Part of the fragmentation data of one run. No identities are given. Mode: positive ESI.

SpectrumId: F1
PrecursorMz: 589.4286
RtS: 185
m_z: [87.0461, 117.0910, 131.0716, 177.1080, 227.1199, 381.2141, 411.3607, 412.3643, 429.3767, 589.4249]
rel_int: [2, 2, 2, 3, 2, 2, 17, 4, 3, 100]

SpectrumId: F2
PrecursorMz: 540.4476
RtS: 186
m_z: [223.0653, 225.0475, 285.0071, 355.0694, 356.0703, 371.1023, 372.1020, 373.0985, 523.4186, 540.4418]
rel_int: [54, 46, 44, 100, 69, 51, 70, 70, 71, 91]

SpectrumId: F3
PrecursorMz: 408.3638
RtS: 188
m_z: [117.0877, 159.1086, 189.1672, 195.1310, 231.1072, 263.1934, 323.2290, 391.3423, 392.3409, 406.2021]
rel_int: [25, 28, 22, 22, 23, 20, 21, 100, 31, 23]

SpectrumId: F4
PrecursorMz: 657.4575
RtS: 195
m_z: [171.1021, 189.1131, 213.1156, 227.1282, 256.1661, 383.1991, 401.2167, 469.3510, 483.3706, 639.4587]
rel_int: [16, 26, 42, 100, 15, 54, 53, 19, 24, 19]

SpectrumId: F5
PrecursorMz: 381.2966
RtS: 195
m_z: [94.0674, 101.0665, 123.1154, 257.1407, 265.1586, 310.1956, 320.2907, 381.2961]
rel_int: [19, 5, 22, 24, 11, 20, 20, 100]

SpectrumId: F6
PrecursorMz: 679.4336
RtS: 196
m_z: [117.0871, 135.0794, 168.0380, 168.0740, 169.0278, 423.1896, 521.3711, 533.3447, 677.4968, 679.4309]
rel_int: [8, 6, 10, 9, 7, 11, 6, 7, 12, 100]

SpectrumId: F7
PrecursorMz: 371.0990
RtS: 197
m_z: [149.0443, 225.0458, 268.9708, 281.0505, 285.0105, 287.0070, 303.0273, 355.0724, 356.0680, 371.0994]
rel_int: [17, 18, 21, 15, 56, 17, 17, 100, 39, 38]

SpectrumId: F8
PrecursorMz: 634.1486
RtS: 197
m_z: [189.1133, 224.0689, 225.0596, 357.0605, 358.0665, 372.0987, 373.1000, 374.0962, 375.1030, 634.1494]
rel_int: [12, 9, 9, 9, 14, 12, 17, 19, 9, 100]

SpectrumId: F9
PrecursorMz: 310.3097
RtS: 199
m_z: [83.0843, 128.1007, 139.1547, 156.1341, 179.0699, 184.1702, 256.2650, 293.2877, 294.2769, 310.3133]
rel_int: [14, 10, 12, 11, 14, 10, 12, 20, 12, 100]

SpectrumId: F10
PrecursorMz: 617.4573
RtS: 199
m_z: [132.1020, 163.0920, 272.9431, 289.9547, 333.9489, 428.3555, 477.9882, 559.4252, 615.4166, 617.4597]
rel_int: [3, 3, 3, 3, 4, 5, 5, 3, 6, 100]

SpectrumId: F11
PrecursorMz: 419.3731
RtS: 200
m_z: [107.0649, 133.0847, 179.1452, 195.1214, 251.9919, 313.3113, 403.3540, 417.2842, 419.3773]
rel_int: [17, 17, 11, 26, 11, 7, 10, 13, 100]

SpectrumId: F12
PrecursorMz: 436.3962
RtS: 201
m_z: [89.0623, 91.0762, 133.0833, 139.1099, 195.1224, 264.1259, 375.3353, 419.3737, 420.3776, 421.3733]
rel_int: [15, 10, 12, 8, 8, 9, 9, 100, 24, 8]

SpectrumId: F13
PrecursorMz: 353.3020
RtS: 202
m_z: [99.0616, 117.0743, 161.1239, 215.1813, 285.2559, 313.2933, 331.3015, 332.3060, 337.3138, 353.3034]
rel_int: [8, 6, 4, 5, 4, 18, 100, 20, 5, 46]

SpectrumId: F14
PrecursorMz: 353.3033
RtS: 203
m_z: [95.0132, 99.0671, 117.0755, 145.1129, 161.0976, 239.1128, 313.2862, 331.3036, 332.3118, 353.3027]
rel_int: [12, 12, 24, 10, 10, 10, 30, 100, 12, 59]

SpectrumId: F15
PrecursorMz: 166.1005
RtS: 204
m_z: [124.0847, 125.0832, 166.0976]
rel_int: [20, 16, 100]

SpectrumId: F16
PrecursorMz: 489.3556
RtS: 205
m_z: [96.0527, 98.0764, 101.0738, 102.0706, 233.1143, 234.1092, 235.1351, 292.1329, 471.2677, 489.3555]
rel_int: [14, 11, 12, 9, 70, 22, 18, 12, 10, 100]

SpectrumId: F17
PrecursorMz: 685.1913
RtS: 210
m_z: [207.0288, 223.0632, 297.0795, 299.0606, 355.0740, 359.0325, 371.0997, 372.0994, 429.0962, 445.1209]
rel_int: [51, 98, 56, 50, 96, 100, 100, 52, 99, 79]

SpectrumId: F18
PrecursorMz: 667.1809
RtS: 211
m_z: [167.0507, 225.0436, 239.0969, 256.2252, 359.0250, 429.0927, 430.0911, 511.4265, 664.5040, 665.4735]
rel_int: [37, 55, 25, 24, 71, 100, 80, 23, 23, 37]

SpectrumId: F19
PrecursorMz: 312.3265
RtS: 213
m_z: [146.1030, 149.0727, 171.0315, 171.1006, 195.1034, 246.1693, 254.0366, 271.1675, 277.2514, 312.3257]
rel_int: [9, 8, 9, 6, 5, 6, 7, 6, 9, 100]

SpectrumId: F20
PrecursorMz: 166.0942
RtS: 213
m_z: [124.0853, 125.0794, 148.0841, 150.0672, 166.0950]
rel_int: [33, 19, 9, 6, 100]

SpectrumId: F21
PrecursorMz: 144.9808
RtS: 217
m_z: [85.0394, 103.0461, 103.9523, 121.9658, 131.9571, 144.9815]
rel_int: [16, 5, 4, 85, 8, 100]

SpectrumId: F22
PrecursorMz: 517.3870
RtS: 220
m_z: [199.1016, 228.0314, 233.1133, 277.1726, 321.1449, 347.0569, 374.0312, 500.2953, 515.4178, 517.3830]
rel_int: [11, 12, 87, 6, 9, 11, 8, 11, 15, 100]

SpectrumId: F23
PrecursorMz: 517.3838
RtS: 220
m_z: [124.0865, 211.1320, 233.1160, 247.1530, 329.1533, 368.2053, 455.8926, 475.2432, 515.3624, 517.3876]
rel_int: [7, 5, 53, 4, 6, 5, 7, 5, 6, 100]

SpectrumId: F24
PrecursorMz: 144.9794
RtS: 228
m_z: [85.0395, 103.9508, 104.0450, 121.9650, 131.9574, 144.9810]
rel_int: [24, 8, 37, 100, 43, 97]

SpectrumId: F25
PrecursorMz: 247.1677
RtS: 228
m_z: [124.0860, 125.0900, 187.1310, 206.1304, 243.8306, 247.1662]
rel_int: [100, 10, 10, 11, 13, 30]

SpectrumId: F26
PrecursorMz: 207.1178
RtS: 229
m_z: [80.9425, 165.1148, 166.0339, 166.0900]
rel_int: [20, 100, 4, 28]

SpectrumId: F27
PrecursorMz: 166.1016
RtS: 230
m_z: [107.0565, 124.0854, 125.0913, 148.0893, 150.0842, 166.0994]
rel_int: [4, 33, 7, 5, 5, 100]

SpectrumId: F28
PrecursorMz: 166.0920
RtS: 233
m_z: [124.0865, 148.0834, 149.0818, 151.0091]
rel_int: [100, 11, 9, 9]

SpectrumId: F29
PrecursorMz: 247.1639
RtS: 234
m_z: [80.9520, 107.9603, 124.0861, 125.0912, 206.1415, 247.1646]
rel_int: [5, 7, 100, 5, 12, 47]

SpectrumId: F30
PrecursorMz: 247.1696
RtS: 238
m_z: [124.0867, 125.0879, 148.0857, 189.1116, 207.1433, 230.1469, 247.1681]
rel_int: [100, 22, 4, 16, 4, 5, 58]

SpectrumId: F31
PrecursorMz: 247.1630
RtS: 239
m_z: [124.0403, 124.0867, 148.0852, 165.1095, 189.1131, 206.1322, 206.1520, 225.8586, 247.1655]
rel_int: [4, 97, 9, 8, 9, 11, 6, 4, 100]

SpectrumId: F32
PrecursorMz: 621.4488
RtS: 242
m_z: [227.9287, 245.9344, 331.9620, 351.9588, 393.9736, 433.3477, 540.0018, 558.0172, 619.4540, 621.4504]
rel_int: [4, 3, 4, 3, 5, 5, 8, 3, 3, 100]

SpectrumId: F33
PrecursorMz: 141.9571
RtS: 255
m_z: [86.9400, 97.9684, 98.9677, 106.9379, 113.9637, 117.9750, 119.9800, 131.9738, 134.9816, 141.9543]
rel_int: [19, 100, 28, 14, 50, 13, 25, 40, 25, 25]

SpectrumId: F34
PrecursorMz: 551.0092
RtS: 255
m_z: [115.9572, 229.9270, 321.9178, 369.7740, 451.9560, 483.0101, 510.4865, 537.9982, 539.4852, 546.9708]
rel_int: [100, 67, 68, 71, 59, 59, 63, 78, 62, 91]

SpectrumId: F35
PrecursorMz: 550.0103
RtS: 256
m_z: [95.0072, 113.9640, 115.9547, 227.9231, 238.9482, 390.7452, 509.9859, 526.9905, 527.9898, 545.9669]
rel_int: [54, 68, 82, 62, 49, 53, 59, 69, 100, 53]

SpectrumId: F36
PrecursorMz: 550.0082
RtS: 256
m_z: [95.0079, 113.9656, 115.9659, 116.9605, 229.9200, 319.9325, 320.9154, 321.9268, 342.9222, 528.9875]
rel_int: [89, 90, 61, 83, 68, 100, 66, 88, 71, 68]

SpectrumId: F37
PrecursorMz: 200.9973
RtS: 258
m_z: [112.9595, 115.9802, 116.9862, 133.9923, 137.9638, 149.9668, 159.9738, 177.9815, 178.9547, 179.0043]
rel_int: [22, 39, 23, 25, 19, 17, 42, 100, 15, 21]

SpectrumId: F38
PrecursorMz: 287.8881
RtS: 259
m_z: [165.1138, 172.8618, 176.9929, 190.8754, 208.8838, 226.8921, 240.9939, 254.8864, 264.8742, 282.8828]
rel_int: [9, 14, 8, 12, 13, 32, 15, 13, 22, 100]

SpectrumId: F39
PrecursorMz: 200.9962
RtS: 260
m_z: [115.9818, 116.9740, 133.9869, 156.9855, 157.9839, 159.9694, 160.9561, 177.9793, 178.9759, 192.9971]
rel_int: [52, 38, 4, 12, 13, 68, 16, 100, 66, 30]

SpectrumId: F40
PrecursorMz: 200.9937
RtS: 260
m_z: [115.9784, 133.9888, 153.9613, 158.9846, 159.9678, 177.9789, 178.9630, 179.9966, 194.9720, 195.9949]
rel_int: [22, 10, 11, 11, 32, 100, 16, 9, 22, 19]

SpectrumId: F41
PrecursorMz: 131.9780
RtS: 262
m_z: [86.0982, 88.0097, 90.9468, 103.9557, 107.9760, 113.9633, 117.0086, 118.9647, 121.9655, 131.9751]
rel_int: [75, 18, 33, 20, 17, 100, 8, 31, 72, 39]

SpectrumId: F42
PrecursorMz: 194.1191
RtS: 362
m_z: [89.0601, 135.0427, 170.9725, 194.1179]
rel_int: [7, 10, 6, 100]

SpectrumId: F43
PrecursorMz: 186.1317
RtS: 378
m_z: [99.0576, 107.0511, 125.0274, 151.0125, 163.1158, 164.1108, 165.1260, 169.0921, 181.1278, 186.1306]
rel_int: [12, 11, 4, 12, 86, 9, 17, 13, 12, 100]

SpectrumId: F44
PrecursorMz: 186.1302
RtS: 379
m_z: [127.0924, 145.1039, 163.1121, 163.9309, 164.1152, 186.1336]
rel_int: [15, 17, 100, 6, 4, 56]

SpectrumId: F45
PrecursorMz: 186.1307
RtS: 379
m_z: [109.1046, 121.0651, 145.1032, 162.0124, 163.1126, 164.1164, 169.0887, 181.1228, 181.9603, 186.1283]
rel_int: [13, 19, 17, 16, 100, 20, 15, 15, 14, 64]

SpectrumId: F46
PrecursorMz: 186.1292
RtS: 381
m_z: [127.0906, 143.9999, 144.9879, 145.1055, 162.9370, 163.0654, 163.1160, 164.1137, 181.1258, 186.1310]
rel_int: [12, 7, 7, 14, 8, 10, 77, 10, 67, 100]

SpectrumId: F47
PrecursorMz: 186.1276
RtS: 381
m_z: [79.0229, 93.0339, 97.9873, 145.1116, 157.1333, 163.1131, 164.1245, 181.0126, 181.1233, 186.1304]
rel_int: [16, 23, 17, 23, 14, 92, 24, 18, 34, 100]

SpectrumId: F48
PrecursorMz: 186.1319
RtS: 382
m_z: [93.0363, 113.9635, 133.9769, 145.1060, 161.1078, 163.1142, 164.1152, 181.1233, 182.1267, 186.1293]
rel_int: [9, 8, 13, 11, 9, 100, 16, 42, 18, 90]

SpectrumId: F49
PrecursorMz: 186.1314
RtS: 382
m_z: [115.0610, 123.0818, 145.1059, 163.1125, 164.1179, 169.0904, 181.1246, 181.9502, 182.1376, 186.1281]
rel_int: [8, 8, 24, 94, 15, 6, 7, 8, 9, 100]

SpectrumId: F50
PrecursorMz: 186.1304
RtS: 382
m_z: [93.0354, 103.0534, 145.1027, 162.0938, 163.1130, 164.1139, 181.1237, 182.1256, 186.1304]
rel_int: [13, 11, 30, 4, 100, 13, 54, 19, 71]

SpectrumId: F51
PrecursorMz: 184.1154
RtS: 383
m_z: [113.9593, 125.0308, 141.9547, 145.1042, 159.9665, 161.0996, 161.9655, 163.0994, 178.9462, 184.1178]
rel_int: [20, 16, 20, 15, 31, 100, 18, 15, 20, 97]

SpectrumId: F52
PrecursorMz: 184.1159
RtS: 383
m_z: [97.0487, 141.9668, 159.9645, 160.9798, 161.1001, 163.1124, 179.1067, 181.0339, 181.1262, 184.1135]
rel_int: [22, 16, 12, 14, 39, 22, 20, 12, 18, 100]

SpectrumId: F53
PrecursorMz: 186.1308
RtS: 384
m_z: [127.0918, 142.1188, 145.1086, 146.1104, 163.1160, 164.1225, 165.1115, 181.1204, 182.1224, 186.1275]
rel_int: [10, 8, 11, 10, 100, 12, 9, 18, 7, 83]

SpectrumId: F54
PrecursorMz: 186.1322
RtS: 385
m_z: [75.0279, 99.0616, 127.0905, 127.1106, 145.1053, 163.1150, 164.1120, 181.1263, 182.1323, 186.1309]
rel_int: [5, 12, 10, 7, 17, 90, 14, 30, 7, 100]

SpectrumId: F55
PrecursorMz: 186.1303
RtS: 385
m_z: [127.0938, 145.1013, 163.1141, 164.1170, 181.1228, 186.1282]
rel_int: [4, 10, 100, 29, 18, 94]

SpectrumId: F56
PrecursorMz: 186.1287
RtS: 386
m_z: [99.0593, 101.0432, 127.0918, 139.0765, 145.0975, 163.1138, 164.1304, 169.9652, 181.1253, 186.1301]
rel_int: [6, 8, 6, 6, 7, 100, 7, 6, 26, 72]

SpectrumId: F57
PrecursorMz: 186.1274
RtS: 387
m_z: [89.0405, 127.0934, 128.0884, 145.1037, 146.1034, 163.1138, 164.1128, 181.1257, 186.1302]
rel_int: [5, 20, 5, 6, 5, 100, 13, 29, 72]

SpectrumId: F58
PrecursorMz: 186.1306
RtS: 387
m_z: [93.0338, 145.1040, 163.1138, 164.1182, 165.1110, 181.1231, 186.1280]
rel_int: [11, 17, 100, 16, 7, 22, 61]

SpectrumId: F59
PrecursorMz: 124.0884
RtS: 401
m_z: [83.0621, 124.0878]
rel_int: [9, 100]

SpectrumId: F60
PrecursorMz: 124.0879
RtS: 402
m_z: [123.0672, 124.0371, 124.0856]
rel_int: [5, 8, 100]

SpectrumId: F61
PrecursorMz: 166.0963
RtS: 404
m_z: [124.0862, 166.0954]
rel_int: [19, 100]

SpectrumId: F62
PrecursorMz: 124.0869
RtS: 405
m_z: [124.0404, 124.0855, 124.3549, 124.5518]
rel_int: [7, 100, 3, 3]

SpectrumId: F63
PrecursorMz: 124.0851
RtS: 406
m_z: [112.0374, 124.0866]
rel_int: [6, 100]

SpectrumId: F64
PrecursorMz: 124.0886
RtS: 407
m_z: [124.0373, 124.0852]
rel_int: [28, 100]

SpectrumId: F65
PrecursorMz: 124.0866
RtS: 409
m_z: [124.0376, 124.0878]
rel_int: [27, 100]

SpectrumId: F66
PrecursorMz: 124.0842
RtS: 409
m_z: [124.0357, 124.0873]
rel_int: [21, 100]

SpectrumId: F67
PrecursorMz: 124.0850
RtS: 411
m_z: [124.0373, 124.0863]
rel_int: [15, 100]

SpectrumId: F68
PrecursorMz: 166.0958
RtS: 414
m_z: [123.0774, 124.0838, 150.0801, 166.0965]
rel_int: [13, 22, 5, 100]

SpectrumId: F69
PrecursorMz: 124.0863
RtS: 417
m_z: [123.0952, 124.0343, 124.0858, 124.2142, 124.2272, 124.2585, 124.5605]
rel_int: [3, 11, 100, 1, 1, 2, 2]

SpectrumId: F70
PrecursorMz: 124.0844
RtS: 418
m_z: [83.0588, 124.0865]
rel_int: [2, 100]

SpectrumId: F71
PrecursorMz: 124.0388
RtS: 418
m_z: [123.0926, 124.0370, 124.0863]
rel_int: [7, 14, 100]

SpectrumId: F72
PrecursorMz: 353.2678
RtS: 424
m_z: [95.0152, 113.0744, 131.0848, 147.0744, 313.2845, 314.2906, 331.3012, 332.3128, 349.3030, 353.2686]
rel_int: [16, 18, 16, 12, 18, 12, 74, 32, 28, 100]

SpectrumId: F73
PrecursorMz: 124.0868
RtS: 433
m_z: [123.0625, 123.0880, 123.9593, 124.0359, 124.0864, 124.1662]
rel_int: [1, 3, 1, 11, 100, 1]

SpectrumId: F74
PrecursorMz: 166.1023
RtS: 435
m_z: [124.0862, 125.0612, 125.9241]
rel_int: [100, 13, 8]

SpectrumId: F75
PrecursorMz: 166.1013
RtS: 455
m_z: [107.0597, 120.0832, 121.1025, 123.0515, 124.0868, 125.0690, 125.0840, 147.0924, 151.0111]
rel_int: [12, 9, 14, 11, 100, 11, 24, 16, 12]

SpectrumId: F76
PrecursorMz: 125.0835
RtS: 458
m_z: [123.9718, 124.0326, 124.0872, 125.0834]
rel_int: [1, 1, 100, 19]

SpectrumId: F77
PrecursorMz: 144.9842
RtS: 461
m_z: [103.0454, 104.0416, 121.9670, 122.9672, 144.9833]
rel_int: [13, 21, 82, 12, 100]

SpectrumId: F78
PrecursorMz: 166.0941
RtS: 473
m_z: [124.0879, 166.0969]
rel_int: [16, 100]

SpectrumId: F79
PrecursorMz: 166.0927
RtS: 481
m_z: [84.0396, 124.0849, 124.1155, 125.0795, 150.0696]
rel_int: [7, 100, 15, 30, 16]

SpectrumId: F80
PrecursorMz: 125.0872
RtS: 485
m_z: [123.9633, 124.0418, 124.0865, 125.0842]
rel_int: [1, 1, 100, 16]

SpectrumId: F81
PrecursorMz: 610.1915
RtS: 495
m_z: [239.0942, 240.0948, 266.9901, 285.0070, 286.0080, 355.0679, 356.0681, 357.0687, 400.9821, 418.9916]
rel_int: [34, 21, 40, 59, 32, 100, 38, 35, 19, 31]

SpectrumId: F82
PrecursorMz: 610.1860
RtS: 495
m_z: [239.0969, 267.0029, 285.0077, 286.0027, 299.0625, 303.0343, 355.0710, 356.0738, 357.0681, 610.1910]
rel_int: [28, 16, 31, 18, 59, 13, 60, 21, 20, 100]

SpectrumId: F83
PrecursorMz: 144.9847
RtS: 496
m_z: [85.0395, 102.0750, 103.9511, 104.0451, 104.9518, 121.9650, 122.9743, 123.9667, 144.9818]
rel_int: [10, 12, 22, 19, 4, 100, 15, 12, 43]

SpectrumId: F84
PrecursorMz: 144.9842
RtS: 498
m_z: [85.0390, 103.9554, 104.0443, 121.9651, 144.9814]
rel_int: [16, 21, 27, 100, 59]

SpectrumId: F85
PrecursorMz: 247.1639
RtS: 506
m_z: [124.0864, 147.0544, 148.0922, 165.1145, 174.0746, 188.1000, 206.1098, 206.1365, 247.1645]
rel_int: [100, 9, 5, 7, 7, 9, 5, 6, 67]

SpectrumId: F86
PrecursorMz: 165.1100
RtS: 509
m_z: [107.0608, 124.0853, 125.0771, 165.1123]
rel_int: [5, 33, 5, 100]

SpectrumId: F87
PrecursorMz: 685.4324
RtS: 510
m_z: [233.1707, 235.9644, 325.0518, 329.9541, 440.1996, 538.7651, 653.9521, 665.4385, 680.9911, 685.4344]
rel_int: [3, 3, 3, 3, 3, 3, 4, 4, 3, 100]

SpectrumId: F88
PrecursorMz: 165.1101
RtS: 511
m_z: [83.0592, 124.0859, 148.0870, 165.1120]
rel_int: [3, 23, 8, 100]

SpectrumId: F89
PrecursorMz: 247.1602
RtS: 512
m_z: [124.0864, 125.0873, 165.1145, 206.1431]
rel_int: [100, 10, 5, 6]

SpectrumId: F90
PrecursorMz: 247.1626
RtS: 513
m_z: [124.0863, 125.0870, 189.1149, 247.1654]
rel_int: [100, 16, 7, 81]

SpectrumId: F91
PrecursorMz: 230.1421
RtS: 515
m_z: [188.1102, 190.1039, 191.1010, 200.9657]
rel_int: [84, 100, 56, 61]

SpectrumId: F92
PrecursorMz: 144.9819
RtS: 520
m_z: [103.9554, 104.0456, 119.9745, 121.9663, 144.9826]
rel_int: [14, 14, 14, 86, 100]

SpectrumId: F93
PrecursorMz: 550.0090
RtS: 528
m_z: [95.0133, 113.9644, 115.9616, 133.9701, 229.9062, 229.9259, 342.9308, 345.7009, 370.9666, 507.8647]
rel_int: [66, 30, 67, 100, 29, 54, 28, 36, 27, 26]

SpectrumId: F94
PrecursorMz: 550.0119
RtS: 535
m_z: [115.9597, 133.9683, 229.9243, 247.9292, 250.9093, 324.8539, 342.9197, 495.7586, 526.9970, 527.4895]
rel_int: [100, 86, 25, 34, 43, 24, 42, 24, 81, 46]

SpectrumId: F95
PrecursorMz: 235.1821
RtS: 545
m_z: [86.0928, 109.0946, 193.9621, 194.9355, 206.9789, 210.9601, 212.9488, 229.9946, 231.9305, 235.1793]
rel_int: [13, 9, 4, 8, 6, 6, 5, 13, 5, 100]

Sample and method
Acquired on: maXis
Run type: blank
Project: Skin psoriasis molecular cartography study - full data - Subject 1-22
